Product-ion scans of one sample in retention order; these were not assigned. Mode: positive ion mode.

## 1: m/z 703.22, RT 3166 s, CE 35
TOP, over 50%: 430.11,445.89,667.40,684.63,685.47
HIGH, 15 to 50%: 223.21,355.16,356.10,371.12,372.01,429.11,444.89,503.23,589.66,643.66,666.56,674.41,686.22

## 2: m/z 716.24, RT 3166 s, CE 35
TOP, over 50%: 341.06,370.98,429.02,444.89
HIGH, 15 to 50%: 267.11,281.09,355.04
MID, 4 to 15%: 207.04,223.05,251.13,296.91,325.08,518.87,666.74
LOW, up to 4%: 284.97,298.87,358.69,502.92

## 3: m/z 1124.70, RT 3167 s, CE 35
TOP, over 50%: 1066.61
HIGH, 15 to 50%: 1065.59,1106.69
MID, 4 to 15%: 995.65,1038.63,1067.61,1096.68,1105.86
LOW, up to 4%: 864.52,994.59

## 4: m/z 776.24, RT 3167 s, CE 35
TOP, over 50%: 281.12,502.84,739.51,740.67,757.70,758.67
HIGH, 15 to 50%: 249.11,251.01,341.06,355.07,370.99,429.13,444.82,520.00,553.61,702.22,719.29,759.57

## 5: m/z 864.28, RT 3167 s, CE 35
TOP, over 50%: 355.10
HIGH, 15 to 50%: 267.13,281.12,341.08,370.97,429.06,444.91,502.89
MID, 4 to 15%: 249.06,251.10,265.10,297.04,325.02,327.02,415.02,518.75,576.78,814.53

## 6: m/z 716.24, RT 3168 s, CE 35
TOP, over 50%: 370.93,428.95,445.01
HIGH, 15 to 50%: 267.08,281.05,340.98,355.07
MID, 4 to 15%: 207.09,223.14,251.02,296.91,325.11,358.56,518.93,666.29
LOW, up to 4%: 285.01,502.87,666.93

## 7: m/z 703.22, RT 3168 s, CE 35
TOP, over 50%: 370.97,428.98,430.03,445.01,667.57,684.63
HIGH, 15 to 50%: 281.18,342.15,354.93,355.90,372.00,445.89,462.92,657.45,666.70,685.52
MID, 4 to 15%: 267.91,574.43

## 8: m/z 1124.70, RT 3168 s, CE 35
TOP, over 50%: 1066.61
HIGH, 15 to 50%: 1065.66,1106.68
MID, 4 to 15%: 994.70,995.63,1038.69,1067.65,1105.67
LOW, up to 4%: 864.62,1096.58,1107.70

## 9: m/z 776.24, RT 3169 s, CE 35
TOP, over 50%: 702.11,740.46,757.50,758.76
HIGH, 15 to 50%: 266.79,281.19,428.96,488.97,502.88,519.01,610.42,645.30,715.93,738.15,739.71,744.41,759.50,767.12

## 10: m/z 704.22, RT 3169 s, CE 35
TOP, over 50%: 685.49
HIGH, 15 to 50%: 430.90,657.25,667.43,686.53
MID, 4 to 15%: 281.04,308.76,429.97,447.05,466.45,480.50,508.43,555.41,644.47,647.90,657.98,668.40,675.09

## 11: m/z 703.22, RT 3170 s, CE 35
TOP, over 50%: 429.14,430.10,445.98,667.67,684.63,685.45
HIGH, 15 to 50%: 281.07,282.06,296.78,341.16,342.08,355.03,356.08,371.03,372.02,444.90,657.25,666.48

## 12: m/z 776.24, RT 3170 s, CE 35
TOP, over 50%: 281.17,502.83,740.07,740.81,757.44,758.64
HIGH, 15 to 50%: 265.22,341.09,355.16,371.08,428.85,445.18,579.20,701.99,732.85,743.51,759.70
MID, 4 to 15%: 523.33

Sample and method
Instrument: LTQ-FT (Thermo Fisher Scientific)
Run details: a blank or control run
Dataset: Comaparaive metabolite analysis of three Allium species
